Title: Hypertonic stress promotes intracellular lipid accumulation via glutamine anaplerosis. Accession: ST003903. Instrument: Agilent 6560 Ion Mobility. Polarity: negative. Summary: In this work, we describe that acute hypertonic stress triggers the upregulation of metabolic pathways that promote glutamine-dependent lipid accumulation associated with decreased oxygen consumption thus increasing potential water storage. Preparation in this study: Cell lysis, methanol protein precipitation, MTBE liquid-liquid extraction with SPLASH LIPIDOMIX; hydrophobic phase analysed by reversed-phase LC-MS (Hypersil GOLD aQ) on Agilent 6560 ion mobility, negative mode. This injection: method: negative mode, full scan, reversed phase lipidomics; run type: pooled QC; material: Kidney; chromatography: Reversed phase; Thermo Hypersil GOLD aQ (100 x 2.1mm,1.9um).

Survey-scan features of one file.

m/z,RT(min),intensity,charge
219.0034,10.88,1.1e4,-
411.0134,10.88,1.1e4,-
695.0354,10.88,9.6e3,-
230.9876,10.90,1.1e4,-
162.9824,10.90,1.1e4,-
385.0105,10.90,1.1e4,-
441.0119,10.90,1.1e4,-
244.9851,10.90,1.0e4,-
212.9981,10.90,9.1e3,-
754.5017,10.92,1.4e4,-
359.0023,10.92,1.3e4,-
497.0212,10.92,1.2e4,-
371.0063,10.92,1.2e4,-
471.0164,10.92,1.1e4,-
639.0339,10.92,1.1e4,-
733.0409,10.92,9.5e3,-
901.5427,10.92,8.1e3,-
369.0048,10.93,1.3e4,-
363.0086,10.93,1.3e4,-
515.0204,10.93,1.2e4,-
577.0268,10.93,1.1e4,-
539.0244,10.93,1.0e4,-
329.0056,10.93,1.0e4,-
1173.7584,10.95,1.6e4,1
379.0095,10.95,1.2e4,-
477.0197,10.95,1.1e4,-
461.0186,10.95,1.1e4,-
263.0010,10.95,1.1e4,-
511.0231,10.95,1.1e4,-
659.0335,10.95,1.0e4,-
851.0508,10.95,9.1e3,-
761.5346,10.95,8.2e3,-
865.5986,10.95,7.8e3,-
927.5361,10.97,1.3e4,1
254.9882,10.97,1.3e4,-
367.0091,10.97,1.2e4,-
295.0019,10.97,1.1e4,-
485.0174,10.97,1.1e4,-
489.0185,10.97,1.1e4,-
407.0103,10.97,1.1e4,-
347.0071,10.97,1.1e4,-
769.0437,10.97,1.0e4,-
251.0032,10.97,9.3e3,-
811.0477,10.97,9.1e3,-
650.4034,10.98,1.9e4,1
680.4141,10.98,1.6e4,1
487.0192,10.98,1.5e4,-
433.0139,10.98,1.5e4,-
437.0174,10.98,1.4e4,-
399.0117,10.98,1.3e4,-
431.0135,10.98,1.3e4,-
371.0098,10.98,1.3e4,-
447.0184,10.98,1.2e4,-
337.0069,10.98,1.2e4,-
381.0087,10.98,1.2e4,-
273.0152,10.98,1.2e4,-
451.0161,10.98,1.2e4,-
661.0340,10.98,1.2e4,-
403.0124,10.98,1.2e4,-
643.0331,10.98,1.1e4,-
283.0037,10.98,1.1e4,-
327.0019,10.98,1.1e4,-
615.0306,10.98,1.0e4,-
521.0223,10.98,1.0e4,-
311.0046,10.98,9.5e3,-
823.0472,10.98,9.2e3,-
881.0534,10.98,9.1e3,-
679.5310,10.98,8.9e3,-
279.0017,10.98,8.7e3,-
212.9959,10.98,7.8e3,-
351.0074,11.00,1.6e4,-
401.0093,11.00,1.5e4,-
387.0146,11.00,1.3e4,-
483.0177,11.00,1.3e4,-
395.0111,11.00,1.2e4,-
264.9909,11.00,1.2e4,-
507.0219,11.00,1.2e4,-
345.0087,11.00,1.1e4,-
463.0172,11.00,1.1e4,-
443.0159,11.00,1.1e4,-
734.4802,11.00,1.1e4,-
703.0394,11.00,1.0e4,-
821.0477,11.00,9.8e3,-
244.9969,11.00,9.8e3,-
267.0002,11.00,9.6e3,-
647.0332,11.00,9.5e3,-
293.0001,11.00,9.5e3,-
759.0413,11.00,9.4e3,-
779.0447,11.00,9.3e3,-
731.0403,11.00,9.1e3,-
889.0539,11.00,9.0e3,-
810.5165,11.00,8.5e3,-
899.0552,11.00,8.3e3,-
321.0070,11.02,1.3e4,-
547.0243,11.02,1.3e4,-
427.0154,11.02,1.2e4,-
272.9967,11.02,1.1e4,-
491.0190,11.02,1.1e4,-
715.0396,11.02,1.0e4,-
425.0135,11.02,1.0e4,-
585.0265,11.02,9.5e3,-
835.0493,11.02,9.5e3,-
417.0125,11.03,1.2e4,-
501.0213,11.03,1.2e4,-
285.0006,11.03,1.2e4,-
505.0186,11.03,1.2e4,-
473.0164,11.03,1.1e4,-
533.0230,11.03,1.1e4,-
757.0424,11.03,1.0e4,-
663.0326,11.03,1.0e4,-
781.0454,11.03,9.4e3,-
565.0257,11.05,1.2e4,-
495.0199,11.05,1.2e4,-
625.0318,11.05,1.1e4,-
525.0243,11.05,1.1e4,-
575.0278,11.05,1.1e4,-
621.0329,11.05,1.0e4,-
749.0441,11.05,8.9e3,-
645.0310,11.07,1.1e4,-
869.0520,11.07,8.7e3,-
296.9970,11.08,9.8e3,-
523.4720,11.12,1.6e4,-
567.4962,11.12,1.2e4,-
139.0069,11.13,2.5e4,-
864.5953,11.13,2.4e4,-
593.5136,11.13,2.4e4,1
751.6330,11.13,2.0e4,-
495.4413,11.13,1.6e4,-
481.4266,11.13,1.6e4,-
579.5329,11.13,1.5e4,-
511.3984,11.13,1.4e4,-
539.3946,11.13,1.4e4,-
1211.7522,11.13,1.3e4,-
383.2792,11.13,1.3e4,-
341.2325,11.13,1.3e4,-
453.3943,11.13,1.2e4,-
568.2627,11.13,1.2e4,-
425.3261,11.13,1.2e4,-
467.4096,11.13,1.1e4,-
598.3019,11.13,1.0e4,-
483.3668,11.13,1.0e4,-
525.4136,11.13,9.7e3,-
538.3940,11.15,2.2e4,-
717.4712,11.15,2.2e4,-
565.5186,11.15,2.1e4,-
749.6270,11.15,2.0e4,-
185.0815,11.15,1.9e4,-
145.0505,11.15,1.9e4,-
111.0451,11.15,1.9e4,-
663.5838,11.15,1.9e4,-
735.6144,11.15,1.9e4,-
707.6012,11.15,1.8e4,-
459.2278,11.15,1.7e4,-
747.3839,11.15,1.7e4,-
692.4626,11.15,1.7e4,1
609.5004,11.15,1.7e4,-
547.3123,11.15,1.6e4,-
753.6132,11.15,1.5e4,-
587.3106,11.15,1.5e4,-
579.4979,11.15,1.5e4,-
809.6627,11.15,1.5e4,1
445.2424,11.15,1.4e4,-
577.5196,11.15,1.4e4,-
673.3490,11.15,1.3e4,-
639.5562,11.15,1.3e4,-
461.2369,11.15,1.3e4,-
519.2790,11.15,1.3e4,-
273.0979,11.15,1.3e4,-
711.5958,11.15,1.3e4,-
591.2875,11.15,1.3e4,-
143.0709,11.15,1.3e4,-
459.2549,11.15,1.2e4,-
725.5851,11.15,1.2e4,-
705.6014,11.15,1.2e4,-
657.3493,11.15,1.2e4,-
792.5509,11.15,1.2e4,-
781.6306,11.15,1.2e4,-
733.6246,11.15,1.2e4,-
791.6550,11.15,1.2e4,-
680.5882,11.15,1.2e4,-
609.3303,11.15,1.2e4,-
357.1901,11.15,1.2e4,-
373.1858,11.15,1.2e4,-
355.2847,11.15,1.2e4,-
863.6945,11.15,1.2e4,-
449.2372,11.15,1.2e4,-
567.4612,11.15,1.2e4,-
511.4351,11.15,1.1e4,-
605.2966,11.15,1.1e4,-
849.6898,11.15,1.1e4,-
509.4200,11.15,1.1e4,-
575.3466,11.15,1.1e4,-
547.2642,11.15,1.1e4,-
589.3561,11.15,1.1e4,-
805.6584,11.15,1.1e4,-
671.3556,11.15,1.1e4,-
315.1442,11.15,1.1e4,-
508.4812,11.15,1.1e4,-
715.3812,11.15,1.1e4,-
630.3133,11.15,1.1e4,-
